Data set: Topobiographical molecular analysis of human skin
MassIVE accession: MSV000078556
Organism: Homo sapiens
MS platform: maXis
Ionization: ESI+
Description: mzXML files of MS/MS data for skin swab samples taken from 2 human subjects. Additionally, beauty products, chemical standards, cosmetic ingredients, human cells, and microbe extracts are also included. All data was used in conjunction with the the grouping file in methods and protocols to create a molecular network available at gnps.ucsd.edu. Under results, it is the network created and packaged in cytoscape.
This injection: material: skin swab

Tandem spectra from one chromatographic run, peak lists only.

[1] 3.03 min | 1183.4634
+ (<4%): 110.071, 180.083, 339.021, 354.170, 578.714, 580.245
++ (4-15%): 146.062, 185.039, 205.084, 420.172, 440.144, 441.119, 441.155, 599.207, 606.185
+++ (15-50%): 604.208, 605.213
++++ (>50%): 603.205

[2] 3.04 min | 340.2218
++ (4-15%): 118.947, 124.080, 177.078, 208.130, 225.100, 293.124, 318.185, 325.164
+++ (15-50%): 105.033, 111.072, 155.097, 199.126, 221.140, 243.151, 338.109
++++ (>50%): 133.086, 163.077, 177.112

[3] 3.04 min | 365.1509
+++ (15-50%): 102.064, 114.093, 124.082, 159.012, 170.059, 177.084, 231.123, 232.131, 239.086, 259.054, 271.091, 287.157, 291.136, 322.198
++++ (>50%): 362.191, 362.693, 363.138, 363.189

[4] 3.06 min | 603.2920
++ (4-15%): 167.069, 193.087, 246.072, 264.084, 291.079, 365.131, 412.172, 419.151, 433.171, 434.179, 456.192, 538.551
+++ (15-50%): 209.048, 227.059, 245.070, 263.079, 416.167
++++ (>50%): 415.165

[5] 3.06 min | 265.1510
+++ (15-50%): 95.049, 105.071, 125.059, 160.989, 161.125, 162.996, 167.108, 208.099, 209.156, 245.076, 263.092, 263.126
++++ (>50%): 97.041, 136.084, 189.129, 205.085, 209.121, 249.148

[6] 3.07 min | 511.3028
+++ (15-50%): 129.100, 130.084, 172.119, 182.055, 183.108, 199.067, 204.133, 229.120, 267.158, 323.129, 328.167, 390.236, 433.661, 493.541, 508.955
++++ (>50%): 143.115, 171.112, 186.124

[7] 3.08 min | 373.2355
++ (4-15%): 107.087, 119.087, 123.117, 133.084, 133.102, 151.144, 175.146, 177.113, 194.163, 209.155, 212.172, 294.218, 366.188
+++ (15-50%): 109.100, 123.078, 135.118, 193.160
++++ (>50%): 211.169

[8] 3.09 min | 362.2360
++ (4-15%): 146.094, 149.064, 164.077, 243.153, 248.137, 252.093, 324.208, 327.214, 340.206, 343.154, 344.158
+++ (15-50%): 105.034, 133.086, 155.098, 177.113, 199.125, 221.139
++++ (>50%): 163.076

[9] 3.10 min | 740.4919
++ (4-15%): 263.077, 429.154
+++ (15-50%): 90.064, 133.085, 194.091, 239.150, 265.166, 337.116, 393.226, 431.165, 442.282, 460.146, 475.281, 485.300, 636.388, 725.440
++++ (>50%): 723.433, 724.437

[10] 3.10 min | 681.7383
++ (4-15%): 165.066, 193.101, 237.110, 258.165, 307.153, 313.119, 338.109, 341.189, 350.661, 365.190, 367.138, 617.155, 676.096, 677.099, 678.880
+++ (15-50%): 337.105, 366.139
++++ (>50%): 365.135

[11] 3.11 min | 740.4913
++ (4-15%): 126.055, 246.103, 307.202, 363.234, 399.226, 603.711, 614.679, 636.399, 710.758, 738.400
+++ (15-50%): 133.086, 309.189, 401.119, 441.286, 499.190, 724.437, 725.435
++++ (>50%): 723.435

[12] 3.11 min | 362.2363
++ (4-15%): 106.036, 167.071, 199.128, 243.151, 248.139, 327.234, 343.151
+++ (15-50%): 133.086, 155.100, 164.079, 177.111, 221.137, 265.166, 287.683, 325.199, 326.233
++++ (>50%): 105.034, 163.076

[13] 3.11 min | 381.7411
++ (4-15%): 133.084, 233.069, 243.151, 254.143, 322.205, 353.232, 365.193, 366.176, 371.239
+++ (15-50%): 177.113, 188.104, 210.116, 221.142, 276.156, 362.225, 370.733, 373.711
++++ (>50%): 373.211

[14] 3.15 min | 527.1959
+ (<4%): 155.070, 170.056
++ (4-15%): 125.061, 154.059, 182.054, 183.053, 186.083, 187.086, 199.060, 200.063, 293.099, 325.090, 344.106, 365.138
+++ (15-50%): 153.054, 185.080, 343.101
++++ (>50%): 181.049

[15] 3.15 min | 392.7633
++ (4-15%): 90.069, 210.111, 287.176, 362.722
+++ (15-50%): 133.087, 144.078, 177.110, 188.103, 199.121, 221.136, 232.124, 233.081, 243.151, 254.146, 265.158, 384.735, 385.241
++++ (>50%): 384.236

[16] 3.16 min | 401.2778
++ (4-15%): 107.048, 133.085, 217.105, 221.139, 233.082, 276.155, 296.189, 371.235, 373.721, 384.740, 385.037, 385.238, 396.234
+++ (15-50%): 392.749, 393.249, 395.725
++++ (>50%): 384.235, 395.225

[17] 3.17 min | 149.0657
++ (4-15%): 106.036, 107.867, 141.026
++++ (>50%): 105.034

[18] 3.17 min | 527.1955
+ (<4%): 111.049
++ (4-15%): 125.060, 127.039, 128.067, 138.034, 139.036, 153.056, 154.061, 155.071, 182.052, 233.074, 304.174, 325.095, 326.094
+++ (15-50%): 185.081, 199.059, 343.103
++++ (>50%): 181.049

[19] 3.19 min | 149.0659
+ (<4%): 89.969, 106.061, 113.006, 117.038, 130.041, 132.005
++ (4-15%): 106.036
++++ (>50%): 105.033

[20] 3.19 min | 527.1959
+ (<4%): 110.036, 125.059, 155.070, 171.070, 183.059, 314.042
++ (4-15%): 153.054, 154.061, 182.051, 241.067, 301.089, 325.090, 326.094, 344.107
+++ (15-50%): 185.080, 199.059, 343.102
++++ (>50%): 181.049

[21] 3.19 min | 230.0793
+ (<4%): 107.085, 145.088, 151.066, 166.046, 207.047, 208.056, 209.159
++ (4-15%): 106.036, 145.016, 160.987, 179.001, 211.132, 212.098, 215.020
+++ (15-50%): 105.034, 150.063
++++ (>50%): 149.060, 211.096

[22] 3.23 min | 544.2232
++ (4-15%): 106.039, 125.059, 153.055, 155.073, 167.077, 182.053, 183.054, 199.060, 284.076, 333.154, 336.888, 338.108, 518.994
+++ (15-50%): 185.081, 233.079, 343.097
++++ (>50%): 181.049, 337.105

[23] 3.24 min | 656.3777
+++ (15-50%): 199.056, 233.076, 325.086, 337.109, 363.132, 413.250, 434.224, 450.263, 480.223, 553.081, 558.297, 613.337, 630.324, 646.551, 652.827
++++ (>50%): 181.048, 338.108, 343.102

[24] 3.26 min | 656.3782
+++ (15-50%): 314.190, 339.115, 343.198, 435.194, 482.259, 488.580, 501.274, 531.084, 532.268, 539.775, 565.801, 606.993
++++ (>50%): 132.101, 181.049, 186.123, 237.132, 253.098, 343.100

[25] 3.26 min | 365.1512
+++ (15-50%): 94.066, 95.048, 103.022, 111.050, 160.012, 160.994, 161.097, 175.163, 178.072, 301.096, 328.210, 329.176
++++ (>50%): 118.051, 190.090, 243.098, 251.131, 254.057, 363.178

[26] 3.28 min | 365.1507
+++ (15-50%): 131.084, 165.074, 167.036, 185.118, 197.071, 202.168, 227.109, 243.104, 251.191, 322.098, 329.902, 333.095, 363.183
++++ (>50%): 181.053, 209.104, 251.124, 273.115, 309.163

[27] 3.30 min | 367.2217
+ (<4%): 185.118, 194.086, 199.091, 201.101, 205.130, 211.064, 218.100, 224.090, 252.127, 264.173, 269.036, 293.129, 313.210
++ (4-15%): 243.097, 251.124, 309.167, 365.193
++++ (>50%): 365.136

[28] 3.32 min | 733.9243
++++ (>50%): 201.120, 209.139, 298.136, 335.194, 365.189, 367.212, 383.700, 447.258, 480.221, 544.796, 546.280, 557.283, 575.805, 579.292, 609.985, 619.311, 696.356, 732.377

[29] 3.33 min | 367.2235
+ (<4%): 149.132, 163.074, 188.105, 201.936, 203.068, 209.058, 210.989, 264.086, 284.133, 303.037, 308.150, 309.166, 337.114, 344.213
++ (4-15%): 243.096, 365.183
+++ (15-50%): 251.127
++++ (>50%): 365.137

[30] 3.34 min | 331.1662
++ (4-15%): 137.061, 150.064, 151.075, 163.075, 167.142, 189.092, 235.082, 253.121, 255.101, 285.113, 295.183, 298.119, 310.069, 314.154, 329.216
+++ (15-50%): 105.034, 287.129
++++ (>50%): 149.059

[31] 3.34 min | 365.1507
+++ (15-50%): 113.032, 121.040, 131.043, 133.063, 144.079, 150.000, 151.095, 161.057, 161.092, 172.103, 215.057, 243.099, 271.171, 273.197, 293.131, 307.149
++++ (>50%): 251.123, 363.173

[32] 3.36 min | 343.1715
++ (4-15%): 105.075, 106.037, 109.065, 141.097, 143.109, 169.085, 181.053, 183.111, 188.013, 188.032, 223.085, 227.121, 228.026, 243.139, 276.084
+++ (15-50%): 105.034, 164.078
++++ (>50%): 163.075

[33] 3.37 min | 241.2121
+++ (15-50%): 123.081, 151.110, 155.108, 166.097, 193.099, 201.112, 219.056, 223.128
++++ (>50%): 105.034, 123.114, 140.145, 163.073, 191.062, 196.060, 207.140, 209.154, 239.092, 239.126

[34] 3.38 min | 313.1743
++ (4-15%): 125.016, 158.058, 161.092, 173.047, 199.994, 212.079, 223.132, 245.063, 251.117, 271.118, 280.140, 283.720, 289.133
+++ (15-50%): 105.033, 150.064, 211.084, 307.142
++++ (>50%): 149.060

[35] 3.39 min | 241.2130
+++ (15-50%): 105.033, 123.077, 137.134, 140.146, 163.075, 184.096, 191.058, 200.084, 209.151, 212.067, 223.133, 225.149, 233.092, 239.153
++++ (>50%): 123.116, 201.113, 239.092, 239.124

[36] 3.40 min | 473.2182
++++ (>50%): 113.103, 115.051, 116.055, 139.001, 151.095, 152.072, 160.991, 176.014, 197.122, 209.098, 211.023, 219.132, 233.076, 323.137, 334.129, 373.161, 374.159, 421.223

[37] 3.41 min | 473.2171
+++ (15-50%): 151.047, 155.085, 177.119, 184.086, 249.155, 262.138, 319.096, 375.129, 379.168, 452.277, 454.232
++++ (>50%): 133.087, 159.035, 213.123, 253.997, 347.145, 373.151, 457.308

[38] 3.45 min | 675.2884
++ (4-15%): 130.082, 137.059, 152.044, 163.073, 254.086, 295.135, 296.088, 314.092, 328.169, 343.152, 349.204, 515.155
+++ (15-50%): 169.048, 181.049, 337.106, 365.136
++++ (>50%): 151.039, 313.091

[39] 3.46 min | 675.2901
++ (4-15%): 130.083, 163.076, 181.048, 296.134, 325.113, 331.109, 331.153, 361.168, 369.169
+++ (15-50%): 152.041, 169.050, 314.095, 327.157, 335.181, 337.102
++++ (>50%): 151.039, 313.091, 365.136

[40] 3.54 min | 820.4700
+++ (15-50%): 171.110, 229.114, 316.145, 401.222, 403.166, 403.214, 503.605, 557.286, 569.838, 579.320, 597.829, 614.244, 648.359, 705.731, 761.408, 817.265
++++ (>50%): 143.119, 285.154

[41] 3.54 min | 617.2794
+++ (15-50%): 123.041, 157.106, 205.090, 294.177, 308.181, 321.178, 331.199, 333.065, 411.135, 520.317, 526.699
++++ (>50%): 107.046, 131.088, 173.056, 284.170, 313.075, 337.100, 614.745

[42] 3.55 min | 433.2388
++ (4-15%): 145.062, 149.059, 173.061, 173.096, 187.110, 213.127, 239.089, 251.087, 267.142, 305.156, 379.191
+++ (15-50%): 107.049, 131.049, 167.069, 308.171, 349.180, 361.177
++++ (>50%): 307.166

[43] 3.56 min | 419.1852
++ (4-15%): 156.059, 206.087
+++ (15-50%): 115.054, 145.066, 167.070, 173.061, 190.062, 217.086, 223.095, 235.097, 247.097, 265.106, 330.111, 331.118, 351.118, 383.149, 401.162
++++ (>50%): 205.086

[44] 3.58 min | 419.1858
+++ (15-50%): 115.054, 117.069, 145.065, 156.057, 167.070, 173.060, 190.063, 206.088, 235.096, 247.095, 330.109, 331.116, 351.121, 383.150, 401.158
++++ (>50%): 205.085, 217.086, 265.107

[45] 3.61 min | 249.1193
+++ (15-50%): 107.048, 175.076, 187.111, 209.049, 215.019, 222.017
++++ (>50%): 119.086, 138.921, 139.074, 149.057, 161.092, 173.127, 193.116, 205.081, 205.116, 217.085, 220.107, 225.055

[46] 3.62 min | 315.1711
++ (4-15%): 108.054, 121.099, 129.072, 133.063, 143.069, 150.066, 153.133, 156.174, 166.074, 191.100, 209.119, 244.092, 258.123, 282.152, 296.196
+++ (15-50%): 105.032, 107.048
++++ (>50%): 149.059

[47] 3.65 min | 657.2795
++ (4-15%): 133.067, 140.047, 157.105, 172.090, 191.112, 199.062, 281.172, 281.195, 297.149, 321.150, 339.158, 344.103, 365.142, 382.991, 425.256
+++ (15-50%): 241.071, 343.101
++++ (>50%): 181.050

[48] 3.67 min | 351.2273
+++ (15-50%): 95.052, 112.007, 133.104, 149.103, 210.031, 211.070, 225.136, 231.172, 235.131, 274.089, 290.065, 322.121, 325.102, 335.223, 343.067, 349.155, 349.267
++++ (>50%): 349.198

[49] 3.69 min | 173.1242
++ (4-15%): 91.051, 95.046, 110.104, 113.095, 117.068, 127.114, 135.081, 138.098, 139.010, 150.016, 151.026, 156.108, 171.094
+++ (15-50%): 95.085, 109.101, 119.086, 137.095
++++ (>50%): 155.106

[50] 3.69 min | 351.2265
+++ (15-50%): 94.043, 95.050, 107.088, 139.116, 161.100, 162.066, 183.208, 195.099, 206.051, 211.096, 267.132, 280.225, 292.077, 314.147, 314.194, 333.169
++++ (>50%): 349.170, 349.197

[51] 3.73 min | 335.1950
++++ (>50%): 100.049, 105.032, 106.037, 111.076, 119.086, 141.057, 149.060, 150.063, 151.037, 185.077, 215.019, 235.128, 235.185, 249.034, 277.132, 315.100, 321.171, 333.203

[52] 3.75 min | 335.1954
+++ (15-50%): 103.053, 105.071, 111.060, 120.082, 123.086, 179.151, 182.101, 212.099, 253.196, 262.131, 277.218, 293.145, 303.100, 319.177, 332.098, 333.203
++++ (>50%): 149.060, 150.063

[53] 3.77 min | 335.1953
+++ (15-50%): 120.084, 151.059, 159.113, 165.089, 166.091, 167.031, 179.103, 209.119, 243.164, 259.128, 283.102, 289.176, 300.158, 311.184, 333.165
++++ (>50%): 105.034, 149.060, 150.061

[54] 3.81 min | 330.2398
++ (4-15%): 109.101, 141.005, 149.105, 150.061, 163.074, 179.004, 181.125, 184.100, 235.167, 236.101, 261.029, 290.076, 296.192, 299.208
+++ (15-50%): 105.032, 209.116, 295.191
++++ (>50%): 149.059

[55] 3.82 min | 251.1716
+++ (15-50%): 99.045, 125.094, 128.063, 131.002, 137.095, 139.083, 145.095, 164.058, 192.094, 193.159, 209.058, 210.028, 215.139, 220.084, 235.130, 235.179, 249.144
++++ (>50%): 233.148

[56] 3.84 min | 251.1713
+++ (15-50%): 95.083, 151.010, 152.080, 171.069, 174.046, 179.002, 185.010, 189.023, 203.076, 204.945, 214.041, 223.088, 228.114, 230.097, 233.071, 233.155, 234.153
++++ (>50%): 249.148

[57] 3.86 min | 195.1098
++ (4-15%): 106.037, 106.069, 107.042, 107.090, 111.083, 129.955, 133.063, 135.082, 137.095, 142.034, 143.074, 175.144, 177.093, 178.090, 193.165
+++ (15-50%): 123.043, 135.116
++++ (>50%): 105.033

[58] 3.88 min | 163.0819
++ (4-15%): 78.080, 104.897, 105.070, 111.116, 121.097, 121.976, 133.062, 140.055, 142.946, 147.126, 149.069, 154.962, 156.055, 161.143
+++ (15-50%): 106.038
++++ (>50%): 105.033

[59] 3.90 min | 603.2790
+ (<4%): 208.978, 209.136, 210.888, 251.169, 448.130, 475.303, 531.360, 549.529, 600.405
++ (4-15%): 125.060, 262.110, 363.170, 367.141, 471.928, 565.348
+++ (15-50%): 261.111, 366.139
++++ (>50%): 365.135

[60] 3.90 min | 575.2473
++ (4-15%): 133.090, 165.107, 165.992, 197.072, 212.134, 218.162, 318.068, 335.178, 337.186, 339.108, 340.078, 366.139, 520.376, 559.176
+++ (15-50%): 261.108, 262.110, 338.106
++++ (>50%): 337.105

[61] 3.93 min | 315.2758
++ (4-15%): 105.033, 150.064
+++ (15-50%): 149.060, 213.204
++++ (>50%): 212.200

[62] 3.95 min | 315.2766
+ (<4%): 99.057, 106.039, 107.042, 137.053, 150.064, 151.039, 197.964, 208.975, 214.210, 220.943, 241.103, 279.185, 283.694
++ (4-15%): 105.034, 278.199
+++ (15-50%): 149.060, 213.204
++++ (>50%): 212.201

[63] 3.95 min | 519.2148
++++ (>50%): 106.037, 125.092, 139.074, 157.085, 163.073, 193.121, 227.118, 248.044, 255.069, 261.108, 281.138, 323.659, 359.162, 405.243, 442.487, 464.241, 480.487, 498.497

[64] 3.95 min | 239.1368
+ (<4%): 113.966, 137.095, 165.082, 219.149
++ (4-15%): 106.036
+++ (15-50%): 164.079
++++ (>50%): 105.034, 163.076

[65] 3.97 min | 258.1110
+ (<4%): 160.990, 175.001, 180.008, 197.013, 215.021, 239.089
++ (4-15%): 106.037, 179.003
+++ (15-50%): 105.034, 164.079, 239.128, 240.133
++++ (>50%): 163.076

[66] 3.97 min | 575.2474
+ (<4%): 328.128
++ (4-15%): 163.072, 178.999, 215.025, 220.025, 262.112, 311.057, 337.162, 338.109, 339.108, 340.070, 358.083, 365.129, 503.297, 524.284, 545.077
+++ (15-50%): 261.110
++++ (>50%): 337.104

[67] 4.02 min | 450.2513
+ (<4%): 113.058, 127.075, 389.179
++ (4-15%): 111.043, 155.070, 173.082, 435.209
+++ (15-50%): 434.210
++++ (>50%): 433.207

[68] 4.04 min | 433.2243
++ (4-15%): 112.048, 127.076, 156.074, 218.109, 227.129, 261.133, 345.157, 371.167, 390.183
+++ (15-50%): 111.044, 113.060, 173.080, 217.108
++++ (>50%): 155.070, 389.180

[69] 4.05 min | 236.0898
+ (<4%): 123.045
++ (4-15%): 117.090
+++ (15-50%): 105.034
++++ (>50%): 163.076

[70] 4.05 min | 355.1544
++ (4-15%): 105.032, 105.068, 107.079, 111.044, 117.071, 155.068, 177.041, 181.061, 210.080, 211.023, 214.083, 237.081, 247.084, 252.112, 261.132, 273.070, 352.246
++++ (>50%): 236.080

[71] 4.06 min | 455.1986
++ (4-15%): 107.085, 156.100, 162.988, 189.124, 198.059, 201.046, 228.161, 249.141, 259.143, 273.132, 289.067, 336.131, 337.172, 355.203, 411.059, 452.277
+++ (15-50%): 223.168
++++ (>50%): 453.210

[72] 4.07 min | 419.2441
++ (4-15%): 125.097, 171.101, 189.115, 215.113, 228.131, 246.143, 261.110, 384.209, 387.237, 417.227
+++ (15-50%): 213.111, 231.122, 245.140, 383.205, 402.218, 419.240
++++ (>50%): 227.128, 401.217

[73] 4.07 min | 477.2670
+ (<4%): 156.189, 160.991, 162.065, 245.137, 347.233, 363.158, 447.171, 457.246, 475.376
++ (4-15%): 164.078, 240.129, 241.140, 261.113, 475.272
+++ (15-50%): 117.091
++++ (>50%): 105.034, 163.075, 239.128

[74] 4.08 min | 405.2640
++ (4-15%): 125.099, 143.108, 153.090, 156.135, 217.074, 218.145, 313.205, 324.700, 405.262
+++ (15-50%): 171.100, 189.114, 227.128, 369.228, 370.223, 388.239
++++ (>50%): 217.144, 245.139, 387.237
